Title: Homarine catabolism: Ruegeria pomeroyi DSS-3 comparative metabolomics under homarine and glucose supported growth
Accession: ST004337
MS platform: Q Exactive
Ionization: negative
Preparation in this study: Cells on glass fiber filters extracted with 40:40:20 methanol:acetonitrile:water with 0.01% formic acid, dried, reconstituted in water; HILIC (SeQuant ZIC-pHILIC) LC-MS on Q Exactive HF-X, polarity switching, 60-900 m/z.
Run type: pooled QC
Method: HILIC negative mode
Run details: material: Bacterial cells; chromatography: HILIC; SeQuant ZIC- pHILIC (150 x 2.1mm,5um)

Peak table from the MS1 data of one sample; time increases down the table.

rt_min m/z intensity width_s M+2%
14.26 154.9646 1.1e5 10 -
14.27 251.8672 7.1e4 8 -
14.29 97.0083 5.7e4 4 -
14.30 61.0007 1.2e5 3 -
14.30 61.0174 1.0e5 1 -
14.30 96.9084 7.0e4 3 -
14.31 214.0812 7.2e4 8 -
14.32 61.0167 1.3e5 4 -
14.32 528.9503 5.7e4 6 -
14.33 409.0009 6.4e4 6 -
14.33 270.9253 1.6e5 5 -
14.33 111.0075 1.0e5 7 -
14.34 81.0445 3.6e5 22 -
14.34 87.0075 5.6e4 64 -
14.34 252.9145 1.5e5 5 -
14.35 195.9052 1.3e5 54 -
14.35 88.0027 1.2e5 23 -
14.35 121.0283 5.5e4 111 -
14.35 98.9478 1.1e5 11 -
14.36 336.8587 7.0e4 9 -
14.36 78.9578 1.0e5 5 -
14.37 166.9742 6.9e4 9 -
14.39 78.9577 9.1e4 56 -
14.41 61.0167 1.0e5 4 -
14.42 90.9701 1.8e5 7 -
14.42 96.9761 1.5e5 2 -
14.43 117.9275 1.6e5 11 -
14.43 98.0235 1.2e5 8 -
14.44 96.9761 1.5e5 2 -
14.44 122.0348 5.7e4 2 -
14.47 272.8831 1.3e5 38 -
14.48 214.0811 6.8e4 5 -
14.49 61.0165 1.6e5 2 -
14.50 128.0341 6.1e4 62 -
14.51 61.0169 1.6e5 3 -
14.51 235.9531 1.7e5 128 -
14.52 122.0347 5.8e4 6 -
14.53 91.0289 1.8e5 9 -
14.53 117.9275 1.6e5 11 -
14.54 61.0164 9.7e4 1 -
